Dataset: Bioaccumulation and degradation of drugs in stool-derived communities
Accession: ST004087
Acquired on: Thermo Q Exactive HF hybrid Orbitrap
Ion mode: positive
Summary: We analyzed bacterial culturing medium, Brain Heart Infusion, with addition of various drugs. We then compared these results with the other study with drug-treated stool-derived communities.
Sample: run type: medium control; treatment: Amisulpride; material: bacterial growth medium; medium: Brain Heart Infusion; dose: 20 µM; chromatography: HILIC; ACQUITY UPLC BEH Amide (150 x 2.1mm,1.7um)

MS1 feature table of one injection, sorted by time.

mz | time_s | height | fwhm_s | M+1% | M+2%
194.0813 | 25 | 6.0e5 | 2 | - | -
273.0906 | 25 | 5.8e5 | 1 | - | -
183.1017 | 25 | 5.3e5 | 2 | - | -
240.1231 | 25 | 5.3e5 | 5 | - | -
248.1395 | 25 | 5.2e5 | 1 | - | -
308.1969 | 25 | 5.0e5 | 2 | - | -
208.1334 | 25 | 5.0e5 | 2 | - | -
162.0915 | 25 | 4.6e5 | 4 | - | -
200.1647 | 25 | 4.5e5 | 6 | - | -
95.0859 | 25 | 4.3e5 | 3 | - | -
168.0657 | 25 | 4.3e5 | 3 | - | -
246.1126 | 25 | 4.2e5 | 2 | - | -
101.0600 | 25 | 3.9e5 | 2 | - | -
193.1701 | 26 | 4.5e6 | 1 | - | -
231.1126 | 26 | 3.7e6 | 2 | 20 | -
181.1336 | 26 | 3.5e6 | 2 | - | -
210.1126 | 26 | 3.4e6 | 2 | - | -
213.1598 | 26 | 3.3e6 | 1 | - | -
207.1857 | 26 | 3.0e6 | 1 | - | -
116.1436 | 26 | 2.8e6 | 2 | - | -
430.2010 | 26 | 2.5e6 | 2 | - | -
326.9203 | 26 | 2.5e6 | 2 | - | -
118.0654 | 26 | 2.4e6 | 12 | - | -
359.8189 | 26 | 2.0e6 | 2 | - | -
356.2545 | 26 | 1.9e6 | 1 | - | -
95.0608 | 26 | 1.9e6 | 1 | - | -
393.1221 | 26 | 1.9e6 | 2 | - | -
207.1130 | 26 | 1.9e6 | 2 | - | -
138.0551 | 26 | 1.8e6 | 6 | - | -
166.0976 | 26 | 1.8e6 | 2 | - | -
179.1180 | 26 | 1.8e6 | 3 | - | -
193.1337 | 26 | 1.7e6 | 2 | - | -
110.5221 | 26 | 1.7e6 | 2 | - | -
274.2741 | 26 | 1.7e6 | 1 | - | -
261.1600 | 26 | 1.7e6 | 1 | - | -
354.1116 | 26 | 1.7e6 | 1 | - | -
422.3478 | 26 | 1.6e6 | 1 | - | -
384.1590 | 26 | 1.6e6 | 2 | - | -
368.1271 | 26 | 1.6e6 | 1 | - | -
230.1177 | 26 | 1.5e6 | 2 | - | -
97.5147 | 26 | 1.5e6 | 1 | - | -
178.0863 | 26 | 1.5e6 | 3 | - | -
227.1542 | 26 | 1.5e6 | 1 | - | -
285.8937 | 26 | 1.5e6 | 2 | - | -
453.3075 | 26 | 1.5e6 | 2 | - | -
195.1494 | 26 | 1.4e6 | 2 | - | -
256.1595 | 26 | 1.4e6 | 1 | - | -
433.8193 | 26 | 1.3e6 | 2 | - | -
196.0970 | 26 | 1.3e6 | 9 | - | -
168.1020 | 26 | 1.3e6 | 7 | - | -
102.0553 | 26 | 1.3e6 | 2 | - | -
140.0707 | 26 | 1.3e6 | 3 | - | -
317.2074 | 26 | 1.2e6 | 1 | - | -
219.1130 | 26 | 1.2e6 | 2 | - | -
65.0061 | 26 | 1.1e6 | 2 | - | -
342.1816 | 26 | 1.1e6 | 2 | - | -
182.1177 | 26 | 1.1e6 | 3 | - | -
130.1592 | 26 | 1.1e6 | 2 | - | -
112.0182 | 26 | 1.1e6 | 6 | - | -
209.1286 | 26 | 1.1e6 | 9 | - | -
166.1228 | 26 | 1.1e6 | 2 | - | -
370.1433 | 26 | 1.0e6 | 2 | - | -
327.9183 | 26 | 9.9e5 | 2 | - | -
136.0758 | 26 | 9.8e5 | 3 | - | -
183.1493 | 26 | 9.7e5 | 2 | - | -
193.0973 | 26 | 9.2e5 | 3 | - | -
311.0689 | 26 | 9.2e5 | 1 | - | -
405.8245 | 26 | 9.1e5 | 2 | - | -
99.0141 | 26 | 9.1e5 | 2 | - | -
212.1415 | 26 | 8.9e5 | 2 | - | -
223.1441 | 26 | 8.7e5 | 2 | - | -
246.8624 | 26 | 8.7e5 | 2 | - | -
418.2343 | 26 | 8.6e5 | 2 | - | -
247.1443 | 26 | 8.5e5 | 2 | - | -
201.1023 | 26 | 8.5e5 | 1 | - | -
122.0603 | 26 | 8.5e5 | 2 | - | -
301.1756 | 26 | 8.4e5 | 1 | - | -
350.1002 | 26 | 8.4e5 | 2 | - | -
219.1745 | 26 | 8.3e5 | 2 | - | -
190.0863 | 26 | 8.2e5 | 2 | - | -
202.1439 | 26 | 8.1e5 | 2 | - | -
169.1337 | 26 | 7.8e5 | 2 | - | -
384.2131 | 26 | 7.5e5 | 2 | - | -
286.8921 | 26 | 7.3e5 | 2 | - | -
407.8246 | 26 | 7.3e5 | 2 | - | -
244.1908 | 26 | 7.3e5 | 1 | - | -
225.1234 | 26 | 7.2e5 | 2 | - | -
177.1023 | 26 | 7.0e5 | 4 | - | -
206.0814 | 26 | 7.0e5 | 2 | - | -
303.9044 | 26 | 6.9e5 | 2 | - | -
173.0922 | 26 | 6.8e5 | 2 | - | -
208.0970 | 26 | 6.8e5 | 2 | - | -
252.1708 | 26 | 6.8e5 | 2 | - | -
191.1180 | 26 | 6.6e5 | 3 | - | -
318.7922 | 26 | 6.5e5 | 1 | - | -
246.1702 | 26 | 6.2e5 | 3 | - | -
175.0867 | 26 | 5.9e5 | 3 | - | -
186.0915 | 26 | 5.8e5 | 1 | - | -
361.0848 | 26 | 5.7e5 | 2 | - | -
218.1023 | 26 | 5.6e5 | 2 | - | -
